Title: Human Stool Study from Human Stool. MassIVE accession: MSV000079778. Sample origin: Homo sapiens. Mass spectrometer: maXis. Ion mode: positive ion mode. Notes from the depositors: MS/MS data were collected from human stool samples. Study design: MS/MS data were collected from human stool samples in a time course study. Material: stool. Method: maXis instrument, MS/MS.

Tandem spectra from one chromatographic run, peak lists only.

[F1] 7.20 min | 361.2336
```
121.0270  134
131.0823  151
171.1205  134
173.1297  150
241.1197  210
251.0570  134
256.0993  141
265.1516  205
359.2115  141
361.2326  1000
```

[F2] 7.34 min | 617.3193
```
149.0951  111
150.0948  52
155.0656  80
180.1007  1000
181.1044  137
190.1230  57
255.2057  52
313.1502  68
331.1769  58
409.3437  123
```

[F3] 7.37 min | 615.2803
```
105.0658  227
149.0957  552
166.0500  227
180.0985  1000
181.1045  196
189.1302  198
289.1566  212
313.1385  246
315.1659  240
437.1342  199
```

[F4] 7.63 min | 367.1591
```
95.0523  223
114.0964  213
145.0313  257
156.0814  179
163.1138  280
180.0752  204
308.1355  177
347.2501  316
348.2606  275
365.2621  1000
```

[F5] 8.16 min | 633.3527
```
122.0249  161
123.1186  206
130.0843  257
143.0854  161
147.1166  195
155.0717  291
217.1281  193
274.1077  263
411.2536  201
633.3514  1000
```

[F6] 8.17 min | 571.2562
```
141.0541  355
155.0681  1000
173.0788  289
180.0992  198
205.1039  208
281.1150  233
518.3286  231
554.3168  194
568.3033  206
569.3843  212
```

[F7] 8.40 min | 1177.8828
```
339.2662  70
357.2786  1000
358.2811  288
375.2883  191
376.2910  51
785.5908  107
786.5942  48
```

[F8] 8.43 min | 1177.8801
```
155.0702  88
339.2659  62
357.2776  1000
358.2819  263
359.2808  41
375.2856  183
376.2873  57
785.5886  96
786.5956  65
```

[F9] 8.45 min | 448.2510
```
114.0576  205
131.0869  275
132.0104  1000
133.1016  242
151.0737  351
177.0900  281
192.0334  208
388.2332  460
402.2393  383
448.2468  325
```

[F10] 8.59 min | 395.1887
```
99.0432  174
119.0876  176
127.0723  272
129.0815  159
141.0480  204
145.1037  149
155.0688  1000
159.0699  166
159.1160  304
161.1298  166
```

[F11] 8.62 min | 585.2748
```
95.0482  201
109.0982  305
155.0694  1000
159.0651  221
173.0785  400
180.1050  193
185.1328  213
205.1067  229
253.1973  233
297.1151  303
```

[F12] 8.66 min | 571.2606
```
99.0437  226
141.0540  326
155.0704  1000
159.0639  189
173.0803  177
207.1426  189
298.1921  184
446.2395  177
525.2325  182
569.3326  235
```

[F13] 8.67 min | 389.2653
```
123.0741  115
141.0596  143
157.1360  104
212.0596  116
234.0766  187
243.0070  105
256.9948  106
267.2249  119
309.2485  180
389.2668  1000
```

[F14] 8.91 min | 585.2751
```
99.0424  278
155.0695  1000
156.0733  318
173.0814  215
261.0729  228
276.1188  211
277.2198  209
549.3588  209
568.1160  213
583.4006  266
```

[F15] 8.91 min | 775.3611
```
111.0483  217
139.0384  237
151.0681  189
155.0692  1000
156.0723  206
159.0936  196
173.0786  288
205.1086  245
217.1058  226
272.1005  189
```

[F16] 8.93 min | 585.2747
```
125.0573  250
141.0557  261
155.0713  1000
156.0674  346
164.0698  190
173.0833  401
182.0841  181
278.1469  259
323.2702  200
582.2895  211
```

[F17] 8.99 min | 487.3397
```
121.1050  232
176.1493  207
185.1342  184
187.1444  275
196.0596  252
213.1713  223
354.2397  245
372.2599  236
472.3117  197
487.3334  1000
```

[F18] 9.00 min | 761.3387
```
83.0665  193
136.0786  220
141.0538  248
155.0699  1000
161.1316  213
173.0796  358
180.1009  218
213.1264  280
444.2143  218
702.5258  200
```

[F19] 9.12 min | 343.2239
```
115.0394  116
143.0874  149
155.0833  112
184.9254  135
193.1098  126
199.0579  116
199.1532  123
234.0945  116
267.1562  196
343.2216  1000
```

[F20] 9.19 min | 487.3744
```
95.0879  54
107.0843  49
178.0467  61
196.0600  70
201.1650  53
216.1403  46
301.2156  43
372.2518  55
472.2993  45
487.3741  1000
```

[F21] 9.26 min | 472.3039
```
134.0615  156
153.0368  90
160.0381  179
178.0473  570
179.0477  103
196.0592  1000
197.0622  237
354.2389  109
372.2537  118
472.3030  442
```

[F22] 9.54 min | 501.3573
```
120.9775  62
161.1355  61
185.0614  54
302.0981  60
317.2560  51
335.2513  51
395.1941  52
499.2950  53
499.3728  174
501.3568  1000
```

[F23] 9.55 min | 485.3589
```
133.0986  267
143.0928  98
149.0965  111
167.0969  134
192.0938  126
244.1307  107
278.2153  114
430.3163  131
483.3349  226
485.3595  1000
```

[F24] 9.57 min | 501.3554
```
151.1146  161
162.0614  128
175.1575  155
180.0692  167
187.1496  96
247.1107  91
335.2561  107
498.3268  130
499.3711  365
501.3535  1000
```

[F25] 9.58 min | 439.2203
```
133.1004  778
135.1189  928
139.1150  696
145.0994  725
149.0965  898
165.0897  1000
173.1353  594
187.1508  980
215.1926  531
229.1655  609
```

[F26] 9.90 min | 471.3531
```
123.0496  177
148.8333  134
161.1384  194
175.1543  201
189.1822  204
317.2155  189
327.2369  179
397.2388  151
451.3508  211
471.3599  1000
```

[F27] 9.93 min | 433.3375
```
137.0596  259
147.1177  172
148.1171  151
161.1340  200
185.1331  161
253.1963  1000
254.2019  151
271.2076  859
272.2090  365
289.2224  229
```

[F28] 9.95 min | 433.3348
```
136.0407  239
137.0629  194
147.1190  289
161.1339  711
173.1389  265
253.1972  681
271.2068  1000
272.2104  412
289.2198  415
433.3369  178
```

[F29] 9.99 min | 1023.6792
```
141.0575  45
155.0708  174
191.0922  55
205.1134  64
341.2913  71
494.3348  250
495.3363  59
512.3431  1000
513.3449  335
514.3525  110
```

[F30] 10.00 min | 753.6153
```
135.1183  102
149.1341  153
163.1501  130
195.1405  131
249.1879  104
263.2040  103
323.2781  141
341.2891  183
359.3003  1000
360.3032  269
```

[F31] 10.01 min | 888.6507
```
323.2770  56
341.2873  74
494.3336  278
495.3418  61
512.3456  1000
513.3469  323
514.3538  78
```

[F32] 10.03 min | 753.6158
```
135.1187  101
149.1342  168
163.1508  109
195.1406  157
249.1890  121
263.2045  93
323.2779  131
341.2890  219
359.3002  1000
360.3031  304
```

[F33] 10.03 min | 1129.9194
```
149.1342  43
163.1498  49
195.1401  45
249.1881  54
323.2786  59
341.2884  187
342.2921  47
359.3004  1000
360.3033  319
361.3068  40
```

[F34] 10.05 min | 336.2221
```
108.0464  235
110.0618  87
136.0410  1000
137.0434  88
154.0512  80
164.0385  90
183.1766  83
292.2303  70
318.2098  274
336.2223  277
```

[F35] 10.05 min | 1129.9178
```
177.1647  66
195.1396  59
209.1556  52
323.2766  52
336.2210  53
341.2885  157
342.2946  58
359.3000  1000
360.3032  258
361.3069  57
```

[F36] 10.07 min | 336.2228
```
108.0464  282
110.0619  98
136.0414  1000
137.0436  79
154.0525  69
183.1768  65
292.2290  55
318.2100  308
319.2157  74
336.2206  249
```

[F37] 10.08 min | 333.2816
```
95.0872  53
108.0464  232
109.1035  82
110.0622  157
136.0406  1000
138.0558  62
154.0515  64
164.0364  55
183.1781  81
318.2110  278
```

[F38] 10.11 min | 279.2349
```
121.0297  107
149.0251  1000
150.0284  124
```

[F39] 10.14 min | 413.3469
```
107.0875  136
109.0992  116
135.0828  116
151.0766  1000
152.0800  209
165.0946  179
177.0873  182
191.1076  485
205.1256  197
411.3504  122
```

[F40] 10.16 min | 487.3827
```
153.0456  155
154.0491  100
166.0479  93
321.2844  89
353.2026  87
370.2315  114
371.2408  86
388.2560  108
485.3623  148
487.3800  1000
```

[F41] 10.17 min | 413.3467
```
123.0778  230
149.1392  185
151.0769  1000
159.1152  153
177.0915  165
187.1484  156
191.1090  418
243.1959  179
253.0821  230
291.0716  156
```

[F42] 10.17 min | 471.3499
```
105.0678  205
119.0862  226
123.1184  211
147.1175  192
149.1319  241
187.1468  168
241.1882  205
245.1527  187
298.1202  172
471.3450  1000
```

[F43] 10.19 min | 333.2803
```
108.0470  124
109.1021  123
110.0636  166
136.0408  1000
154.0545  108
183.1801  202
245.0753  119
290.2203  110
292.2349  110
318.2094  272
```

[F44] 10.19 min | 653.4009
```
319.2249  98
321.2030  63
343.2315  55
345.2442  102
357.2452  60
387.1391  59
552.2524  80
588.2727  72
595.3831  161
653.3956  1000
```

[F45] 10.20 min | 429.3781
```
123.1155  170
136.0404  167
149.0977  1000
150.1033  164
151.0782  565
161.1296  126
165.0896  133
191.1060  275
324.3327  223
325.3209  236
```

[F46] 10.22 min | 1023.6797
```
323.2778  97
341.2874  165
342.2906  44
494.3328  1000
495.3348  394
496.3389  65
512.3444  705
513.3467  252
514.3505  43
```

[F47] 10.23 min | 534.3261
```
163.1114  43
371.2611  45
372.2471  58
442.2065  51
494.3370  63
506.3062  47
516.3080  118
531.3781  74
532.2930  41
534.3267  1000
```

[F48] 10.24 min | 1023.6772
```
323.2790  94
341.2875  194
342.2918  61
494.3325  1000
495.3340  344
496.3404  86
512.3424  726
513.3469  230
```

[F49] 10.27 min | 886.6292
```
323.2748  95
341.2880  209
342.2870  55
494.3320  1000
495.3339  347
496.3327  63
512.3408  259
513.3485  93
```

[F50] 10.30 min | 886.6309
```
155.0715  44
323.2738  87
341.2872  213
342.2911  63
494.3314  1000
495.3337  325
496.3413  71
512.3460  288
513.3452  88
514.3372  47
```

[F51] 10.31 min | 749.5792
```
155.0681  245
175.1562  268
219.1817  215
321.2589  222
339.2677  562
357.2813  1000
358.2798  397
375.2974  303
375.3387  208
376.2965  387
```

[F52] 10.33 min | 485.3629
```
150.0576  94
166.0532  116
232.0542  113
277.2140  189
321.2707  124
332.2058  90
357.2299  110
424.1966  90
483.3339  149
485.3650  1000
```

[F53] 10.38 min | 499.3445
```
187.0747  55
317.2441  35
335.2568  244
336.2603  105
480.3242  50
481.3297  277
482.3334  108
483.3379  25
497.3615  35
499.3452  1000
```

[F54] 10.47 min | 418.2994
```
136.0397  182
137.0605  1000
138.0639  122
151.0741  52
163.0757  59
189.0927  55
207.1011  84
217.1229  63
400.2858  64
418.2990  72
```

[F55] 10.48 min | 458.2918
```
149.0957  74
163.1131  50
165.0915  1000
166.0948  120
203.1086  85
205.1195  47
426.3562  52
440.2730  62
456.2841  47
458.2914  617
```

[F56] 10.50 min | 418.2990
```
134.0250  57
135.1173  55
136.0406  326
137.0606  1000
138.0627  137
152.0350  181
177.0910  71
207.1032  60
232.1008  76
418.2964  79
```

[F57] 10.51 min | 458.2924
```
119.0862  93
147.1174  93
149.0992  115
151.0725  122
165.0920  1000
166.0916  181
177.0905  101
217.1223  99
426.3584  120
458.2907  620
```

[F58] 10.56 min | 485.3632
```
147.1194  28
157.1045  23
205.1175  25
237.1871  25
252.0902  25
321.2766  225
321.3312  28
322.2815  70
340.2344  27
485.3623  1000
```

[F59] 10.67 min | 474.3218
```
132.0420  54
134.0613  99
135.0291  59
153.0426  64
160.0405  569
165.0919  93
178.0493  530
179.0523  100
196.0604  1000
197.0614  86
```

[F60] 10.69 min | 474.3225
```
132.0452  83
134.0596  146
135.0324  48
153.0412  58
160.0392  358
161.0406  50
178.0495  667
179.0540  90
196.0604  1000
197.0645  136
```
